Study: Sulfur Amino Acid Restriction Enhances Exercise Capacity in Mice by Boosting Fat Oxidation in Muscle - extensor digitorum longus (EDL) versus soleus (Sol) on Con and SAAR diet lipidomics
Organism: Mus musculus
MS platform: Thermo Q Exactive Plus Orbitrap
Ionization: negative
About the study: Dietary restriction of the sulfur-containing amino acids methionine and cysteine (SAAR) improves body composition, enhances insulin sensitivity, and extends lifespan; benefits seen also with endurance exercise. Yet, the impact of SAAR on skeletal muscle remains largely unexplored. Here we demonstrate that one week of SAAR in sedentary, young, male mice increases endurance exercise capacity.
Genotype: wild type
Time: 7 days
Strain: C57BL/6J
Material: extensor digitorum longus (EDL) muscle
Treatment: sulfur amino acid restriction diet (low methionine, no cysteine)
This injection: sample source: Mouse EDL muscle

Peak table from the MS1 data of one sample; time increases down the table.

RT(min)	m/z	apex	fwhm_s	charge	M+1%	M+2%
7.23	379.157	2.7e5	20	-	-	-
7.23	445.199	2.2e5	10	-	-	-
7.23	525.344	2.0e5	66	-	-	-
7.23	300.255	1.4e5	21	-	-	-
7.23	403.177	1.1e5	8	-	-	-
7.23	599.380	1.1e5	41	-	-	-
7.23	567.354	1.1e5	31	-	-	-
7.23	475.262	1.0e5	7	-	-	-
7.23	569.333	9.1e4	8	-	-	-
7.25	355.112	1.2e5	8	-	-	-
7.25	481.177	1.1e5	6	-	-	-
7.27	431.338	1.8e5	10	-	-	-
7.27	257.095	1.8e5	6	-	-	-
7.27	401.291	1.7e5	33	-	-	-
7.27	467.244	1.6e5	10	-	-	-
7.27	268.200	1.3e5	8	-	-	-
7.27	496.046	1.2e5	14	-	-	-
7.27	705.406	1.1e5	17	-	-	-
7.30	363.114	6.6e5	8	1	28	69
7.30	427.307	5.6e5	31	1	30	-
7.30	227.202	5.4e5	18	-	-	-
7.30	369.183	2.7e5	22	-	-	-
7.30	373.214	1.8e5	18	-	-	-
7.30	437.255	1.7e5	35	-	-	-
7.30	494.049	1.7e5	15	-	-	-
7.30	415.212	1.4e5	38	-	-	-
7.30	523.327	1.1e5	34	-	-	-
7.32	329.270	3.3e5	15	-	-	-
7.32	513.344	2.5e5	59	-	-	-
7.32	251.202	2.0e5	14	-	-	-
7.32	323.169	1.6e5	22	-	-	-
7.32	487.328	1.4e5	39	-	-	-
7.32	661.382	1.4e5	8	-	-	-
7.32	597.364	1.2e5	20	-	-	-
7.32	495.216	1.2e5	14	-	-	-
7.32	509.311	1.2e5	33	-	-	-
7.32	597.401	1.2e5	49	-	-	-
7.34	343.192	3.2e5	11	-	-	-
7.34	393.229	2.9e5	43	-	-	-
7.34	701.333	2.9e5	10	-	-	-
7.34	235.098	1.8e5	17	-	-	-
7.34	583.385	1.2e5	52	-	-	-
7.34	278.148	1.2e5	10	-	-	-
7.34	221.118	1.2e5	27	-	-	-
7.34	406.128	9.3e4	6	-	-	-
7.34	463.284	8.6e4	24	-	-	-
7.34	498.080	8.5e4	11	-	-	-
7.37	345.207	8.0e5	11	1	25	-
7.37	403.153	4.6e5	8	-	-	-
7.37	379.109	4.2e5	8	-	-	-
7.37	275.169	3.6e5	18	-	-	-
7.37	263.129	2.8e5	28	-	-	-
7.37	489.250	2.7e5	14	-	-	-
7.37	381.106	2.7e5	8	-	-	-
7.37	481.317	2.7e5	47	1	33	-
7.37	299.027	2.2e5	11	-	-	-
7.37	495.333	1.9e5	38	-	-	-
7.37	617.356	1.8e5	11	-	-	-
7.37	405.149	1.4e5	8	-	-	-
7.37	553.375	1.3e5	53	-	-	-
7.37	418.230	1.3e5	13	-	-	-
7.37	361.215	1.3e5	7	-	-	-
7.37	450.359	1.3e5	7	-	-	-
7.37	368.253	1.2e5	17	-	-	-
7.37	537.342	9.0e4	8	-	-	-
7.39	357.265	8.0e5	14	1	26	-
7.39	343.213	4.6e5	78	1	21	-
7.39	485.279	4.4e5	13	1	25	-
7.39	305.176	2.6e5	35	-	-	-
7.39	539.359	1.8e5	59	-	-	-
7.39	359.048	1.6e5	8	-	-	-
7.39	407.244	1.4e5	40	-	-	-
7.39	451.307	1.4e5	61	-	-	-
7.39	281.160	1.4e5	15	-	-	-
7.39	310.992	1.0e5	15	-	-	-
7.39	507.333	9.5e4	11	-	-	-
7.41	413.291	8.2e5	31	1	25	-
7.41	441.253	6.9e5	13	1	25	-
7.41	332.195	5.0e5	22	-	-	-
7.41	307.192	4.2e5	67	-	-	-
7.41	393.172	3.0e5	24	-	-	-
7.41	327.161	2.0e5	29	-	-	-
7.41	415.307	1.9e5	31	-	-	-
7.41	245.095	1.8e5	8	-	-	-
7.41	429.322	1.5e5	28	-	-	-
7.41	369.127	1.3e5	20	-	-	-
7.41	299.044	1.3e5	6	-	-	-
7.41	245.155	9.4e4	10	-	-	-
7.41	219.139	8.5e4	27	-	-	-
7.44	297.047	7.4e5	10	-	-	-
7.44	527.359	2.3e5	49	-	-	-
7.44	331.156	2.2e5	13	-	-	-
7.44	419.243	2.2e5	18	-	-	-
7.44	234.126	2.1e5	7	-	-	-
7.44	314.078	2.0e5	8	-	-	-
7.44	407.280	1.6e5	29	-	-	-
7.44	503.229	1.6e5	14	-	-	-
7.44	509.348	1.6e5	53	-	-	-
7.44	298.046	1.5e5	7	-	-	-
7.44	315.075	1.3e5	7	-	-	-
7.44	433.236	1.3e5	8	-	-	-
7.44	494.030	1.3e5	14	-	-	-
7.44	287.202	1.2e5	10	-	-	-
7.44	293.162	1.1e5	6	-	-	-
7.44	267.233	9.5e4	27	-	-	-
7.46	251.129	5.4e5	13	-	-	-
7.46	441.322	5.4e5	39	1	27	-
7.46	401.231	1.8e5	10	-	-	-
7.46	391.285	1.4e5	21	-	-	-
7.46	492.034	1.2e5	10	-	-	-
7.46	367.168	1.1e5	20	-	-	-
7.46	415.166	1.1e5	6	-	-	-
7.46	210.077	1.1e5	20	-	-	-
7.46	254.148	1.0e5	6	-	-	-
7.46	273.207	9.4e4	25	-	-	-
7.48	409.296	5.5e5	22	1	27	-
7.48	459.231	4.6e5	28	1	33	-
7.48	343.155	3.3e5	8	-	-	-
7.48	761.393	3.2e5	13	1	43	-
7.48	341.212	2.8e5	11	-	-	-
7.48	453.322	2.8e5	50	-	-	-
7.48	337.166	1.6e5	13	-	-	-
7.48	347.200	1.3e5	17	-	-	-
7.48	223.170	1.1e5	13	-	-	-
7.51	329.176	7.1e5	20	1	22	-
7.51	232.111	6.2e5	10	-	-	-
7.51	233.119	4.1e5	11	-	-	-
7.51	273.150	2.9e5	11	-	-	-
7.51	383.176	1.2e5	10	-	-	-
7.51	465.285	1.1e5	42	-	-	-
7.51	205.123	1.1e5	8	-	-	-
7.51	551.359	9.5e4	8	-	-	-
7.51	464.183	9.4e4	7	-	-	-
7.53	232.098	1.8e5	8	-	-	-
7.55	343.228	8.1e5	10	1	23	-
7.55	223.134	6.1e5	13	1	14	-
7.55	483.333	5.4e5	28	1	31	-
7.55	215.165	4.3e5	20	-	-	-
7.55	439.307	3.9e5	45	-	-	-
7.55	265.181	3.6e5	34	-	-	-
7.55	467.338	3.1e5	62	1	39	-
7.55	423.312	2.4e5	49	-	-	-
7.55	519.296	1.5e5	10	-	-	-
7.55	347.223	1.5e5	57	-	-	-
7.55	283.171	1.3e5	21	-	-	-
7.55	283.080	1.2e5	7	-	-	-
7.55	222.077	1.2e5	10	-	-	-
7.55	445.273	9.4e4	17	-	-	-
7.55	357.170	9.3e4	8	-	-	-
7.55	474.343	9.2e4	10	-	-	-
7.58	395.280	2.5e5	50	-	-	-
7.58	287.166	2.3e5	28	-	-	-
7.58	446.276	1.9e5	11	-	-	-
7.58	231.175	1.8e5	22	-	-	-
7.58	437.291	1.8e5	59	-	-	-
7.58	419.257	1.7e5	11	-	-	-
7.58	451.270	1.7e5	18	-	-	-
7.58	403.225	1.5e5	14	-	-	-
7.58	459.289	1.2e5	11	-	-	-
7.58	430.337	1.2e5	13	-	-	-
7.58	319.156	1.1e5	13	-	-	-
7.58	203.108	9.4e4	7	-	-	-
7.58	546.329	8.5e4	18	-	-	-
7.60	253.218	7.8e5	14	1	19	-
7.60	475.262	5.0e5	11	1	32	-
7.60	297.127	4.0e5	8	-	-	-
7.60	281.212	3.4e5	29	1	26	-
7.60	309.150	1.8e5	8	-	-	-
7.60	555.391	1.8e5	50	-	-	-
7.60	465.322	1.7e5	39	-	-	-
7.60	337.185	1.6e5	13	-	-	-
7.60	456.333	1.5e5	10	-	-	-
7.60	337.135	1.5e5	7	-	-	-
7.60	479.338	1.3e5	50	-	-	-
7.60	447.289	1.2e5	14	-	-	-
7.60	299.123	1.1e5	6	-	-	-
7.60	461.268	1.1e5	11	-	-	-
7.60	530.334	1.1e5	32	-	-	-
7.60	503.316	1.1e5	31	-	-	-
7.60	557.406	1.0e5	48	-	-	-
7.60	201.113	9.2e4	64	-	-	-
7.60	315.235	9.1e4	7	-	-	-
7.62	277.145	6.2e5	15	1	16	-
7.62	229.181	4.1e5	25	-	-	-
7.62	221.191	2.2e5	8	-	-	-
7.62	303.160	2.1e5	13	-	-	-
7.62	289.181	1.8e5	59	-	-	-
7.62	295.175	1.6e5	10	-	-	-
7.62	492.201	1.5e5	17	-	-	-
7.62	363.218	1.4e5	64	-	-	-
7.62	321.220	1.2e5	11	-	-	-
7.62	440.310	1.1e5	36	-	-	-
7.62	398.218	1.1e5	6	-	-	-
7.62	460.292	1.1e5	10	-	-	-
7.62	474.307	1.1e5	20	-	-	-
7.62	543.391	1.1e5	49	-	-	-
7.62	498.353	1.1e5	35	-	-	-
7.62	259.134	8.9e4	6	-	-	-
7.65	397.296	7.3e5	18	1	29	-
7.65	301.145	4.5e5	10	-	-	-
7.65	407.188	3.5e5	14	-	-	-
7.65	351.254	2.8e5	36	1	27	-
7.65	433.215	1.8e5	17	-	-	-
7.65	437.327	1.8e5	57	-	-	-
7.65	285.186	1.6e5	17	-	-	-
7.65	377.086	1.4e5	101	-	-	-
7.65	263.950	1.4e5	78	-	-	-
7.65	405.242	1.0e5	11	-	-	-
7.65	402.359	9.5e4	7	-	-	-
7.65	526.316	9.4e4	10	-	-	-
7.65	273.135	8.8e4	8	-	-	-
7.67	315.161	6.3e5	11	-	-	-
7.67	357.301	1.6e5	15	-	-	-
7.67	435.148	1.4e5	10	-	-	-
7.67	500.360	1.4e5	15	-	-	-
7.67	544.349	1.1e5	18	-	-	-
7.67	361.239	1.0e5	63	-	-	-
7.67	517.331	1.0e5	11	-	-	-
7.67	389.247	9.6e4	14	-	-	-
7.67	269.249	8.9e4	27	-	-	-
7.69	287.223	6.4e5	25	1	21	-
7.69	429.334	4.1e5	17	-	-	-
7.69	397.200	1.9e5	20	-	-	-
7.69	383.143	1.4e5	18	-	-	-
7.69	500.059	1.3e5	10	-	-	-
7.72	496.064	4.0e5	14	1	28	86
7.72	497.349	3.0e5	49	-	-	-
7.72	324.191	1.5e5	14	-	-	-
7.72	407.265	1.2e5	8	-	-	-
7.72	451.152	1.1e5	7	-	-	-
7.72	476.038	1.0e5	17	-	-	-
7.74	220.147	5.1e5	10	-	-	-
7.74	499.365	2.6e5	60	-	-	-
7.74	279.197	2.4e5	55	-	-	-
7.74	541.375	2.2e5	64	-	-	-
7.74	323.259	2.0e5	17	-	-	-
7.74	527.396	1.6e5	42	-	-	-
7.74	567.391	1.3e5	52	-	-	-
7.74	701.391	1.2e5	25	-	-	-
7.76	365.270	7.6e5	14	1	21	-
7.76	371.281	4.6e5	32	1	23	-
7.76	313.360	4.0e5	11	-	-	-
7.76	355.204	3.2e5	14	1	31	31
7.76	291.197	3.1e5	60	1	27	-
7.76	471.333	2.6e5	50	-	-	-
7.76	239.067	2.6e5	14	-	-	-
7.76	511.364	2.5e5	56	-	-	-
7.76	649.411	1.8e5	6	-	-	-
7.76	595.312	1.6e5	8	-	-	-
7.76	443.338	1.5e5	49	-	-	-
7.76	553.336	1.5e5	20	-	-	-
7.76	537.379	1.4e5	46	-	-	-
7.76	478.054	1.2e5	11	-	-	-
7.76	571.386	1.2e5	66	-	-	-
7.76	435.275	1.1e5	48	-	-	-
7.76	429.205	1.1e5	15	-	-	-
7.76	480.051	1.1e5	8	-	-	-
7.76	413.195	1.0e5	6	-	-	-
7.79	555.323	6.4e5	25	1	29	45
7.79	478.016	4.6e5	8	1	29	-
7.79	371.140	4.5e5	8	-	-	-
7.79	481.354	2.6e5	52	-	-	-
7.79	359.185	2.5e5	13	-	-	-
7.79	350.233	2.2e5	8	-	-	-
7.79	513.380	1.8e5	63	-	-	-
7.79	465.182	1.4e5	10	-	-	-
7.79	373.137	1.4e5	7	-	-	-
7.79	581.406	1.2e5	62	-	-	-
7.79	631.401	9.9e4	7	-	-	-
7.79	387.217	9.7e4	11	-	-	-
7.79	532.349	9.5e4	24	-	-	-
7.79	391.249	9.4e4	66	-	-	-
7.79	389.233	9.1e4	28	-	-	-
7.81	337.206	7.6e5	15	1	20	-
7.81	379.248	4.9e5	27	-	-	-
7.81	627.370	4.4e5	7	1	60	-
7.81	469.354	4.2e5	29	1	29	-
7.81	649.352	3.0e5	8	1	40	-
7.81	611.434	2.9e5	7	-	-	-
7.81	482.348	2.9e5	13	-	-	-
7.81	567.297	2.6e5	11	-	-	-
7.81	477.187	2.4e5	10	-	-	-
7.81	587.265	2.2e5	13	1	43	-
7.81	322.239	1.7e5	7	-	-	-
7.81	409.169	1.6e5	6	-	-	-
7.81	633.414	1.4e5	6	-	-	-
7.81	362.237	1.3e5	13	-	-	-
7.81	432.297	1.0e5	8	-	-	-
7.81	472.027	9.8e4	6	-	-	-
7.81	304.200	9.7e4	22	-	-	-
7.81	493.354	9.7e4	46	-	-	-
7.81	613.433	9.7e4	28	-	-	-
7.81	333.220	8.8e4	10	-	-	-
7.83	285.244	5.1e5	25	1	22	-
7.83	427.210	4.1e5	10	1	33	-
7.83	506.049	3.9e5	10	-	-	-
7.83	508.046	3.5e5	10	-	-	-
7.83	379.286	3.2e5	20	1	28	-
7.83	371.317	2.5e5	13	-	-	-
7.83	306.216	2.2e5	42	-	-	-
7.83	659.396	1.8e5	7	-	-	-
7.83	303.233	1.4e5	17	-	-	-
7.83	514.339	9.8e4	24	-	-	-
7.83	487.323	9.5e4	25	-	-	-
7.83	344.223	9.4e4	6	-	-	-
7.86	411.312	8.3e5	20	1	25	-
7.86	349.215	1.6e5	25	-	-	-
7.86	398.158	1.5e5	7	-	-	-
7.86	471.370	1.2e5	42	-	-	-
7.86	255.176	1.1e5	27	-	-	-
7.86	410.300	9.9e4	10	-	-	-
7.86	269.070	8.5e4	22	-	-	-
7.88	399.312	6.3e5	13	1	26	-
7.88	381.232	5.4e5	13	1	19	-
7.88	303.197	4.4e5	28	-	-	-
7.88	552.331	2.9e5	15	-	-	-
7.88	430.353	2.3e5	15	-	-	-
7.88	513.310	2.0e5	10	-	-	-
7.88	365.138	1.0e5	7	-	-	-
7.88	357.171	9.6e4	8	-	-	-
7.88	397.159	9.5e4	14	-	-	-
7.88	404.150	9.5e4	10	-	-	-
7.88	409.200	9.3e4	8	-	-	-
7.88	639.449	8.3e4	35	-	-	-
7.90	349.238	4.5e5	15	-	-	-
7.90	485.349	3.5e5	20	1	41	-
7.90	425.258	3.3e5	13	1	29	-
7.90	469.284	2.6e5	13	-	-	-
7.90	329.161	2.1e5	11	-	-	-
7.90	539.396	1.9e5	55	-	-	-
7.90	569.406	1.6e5	46	-	-	-
7.90	543.317	1.5e5	10	-	-	-
7.90	273.186	1.1e5	10	-	-	-
7.90	310.247	9.3e4	6	-	-	-
7.90	551.395	8.9e4	60	-	-	-
7.93	553.281	3.2e5	11	1	37	-
7.93	421.205	2.2e5	17	-	-	-
7.93	443.244	9.6e4	8	-	-	-
7.93	431.243	8.6e4	10	-	-	-
7.95	261.150	2.6e5	11	-	-	-
7.95	403.262	1.9e5	10	-	-	-
7.95	495.369	1.7e5	55	-	-	-
7.95	457.354	1.6e5	39	-	-	-
7.95	236.988	1.5e5	10	-	-	-
7.95	531.273	1.5e5	8	-	-	-
7.95	634.444	1.2e5	13	-	-	-
7.95	449.327	1.2e5	41	-	-	-
7.95	238.985	1.1e5	6	-	-	-
7.95	631.470	1.0e5	10	-	-	-
7.95	449.290	1.0e5	45	-	-	-
7.95	222.158	9.6e4	15	-	-	-
7.97	291.161	6.2e5	32	1	18	-
7.97	293.213	5.4e5	39	1	21	-
7.97	383.317	1.7e5	22	-	-	-
7.97	393.265	1.6e5	66	-	-	-
7.97	581.297	1.3e5	7	-	-	-
7.97	507.369	9.9e4	36	-	-	-
7.97	301.239	9.5e4	25	-	-	-
7.97	683.323	8.8e4	10	-	-	-
8.00	313.275	7.5e5	11	1	23	-
8.00	483.369	3.6e5	55	1	31	-
8.00	703.407	2.9e5	11	1	43	-
8.00	380.252	1.4e5	25	-	-	-
8.00	607.424	1.3e5	13	-	-	-
8.00	584.272	9.7e4	7	-	-	-
8.02	455.338	8.5e5	13	1	27	-
8.02	523.363	5.3e5	17	-	-	-
8.02	458.349	5.1e5	13	1	33	-
8.02	451.343	3.6e5	22	1	29	-
8.02	476.338	2.9e5	11	1	33	-
8.02	417.211	1.9e5	24	-	-	-
8.02	431.293	1.5e5	11	-	-	-
8.02	452.294	1.3e5	10	-	-	-
8.02	479.315	1.2e5	8	-	-	-
8.02	475.284	1.1e5	10	-	-	-
8.02	414.359	1.0e5	13	-	-	-
8.02	350.242	8.8e4	13	-	-	-
8.02	540.353	8.5e4	8	-	-	-
8.04	343.170	6.0e5	10	1	35	-
8.04	602.346	3.5e5	15	-	-	-
8.04	398.326	1.2e5	10	-	-	-
8.04	548.016	9.2e4	56	-	-	-
8.04	572.381	8.5e4	36	-	-	-
8.07	341.213	6.4e5	8	1	25	-
8.07	399.216	3.3e5	10	1	26	-
8.07	615.297	1.4e5	8	-	-	-
8.07	363.254	1.4e5	86	-	-	-
8.07	359.223	1.1e5	39	-	-	-
8.07	565.411	9.6e4	45	-	-	-
8.07	480.051	8.7e4	6	-	-	-
8.09	381.301	5.7e5	17	1	24	-
8.09	281.132	4.6e5	10	1	21	35
8.09	327.161	3.3e5	10	-	-	-
8.09	359.187	2.0e5	10	-	-	-
8.09	465.358	1.5e5	29	-	-	-
8.09	255.139	1.4e5	8	-	-	-
8.09	779.563	1.0e5	7	-	-	-
8.09	357.149	1.0e5	10	-	-	-
8.09	519.296	9.8e4	18	-	-	-
8.11	603.367	7.5e5	15	1	31	-
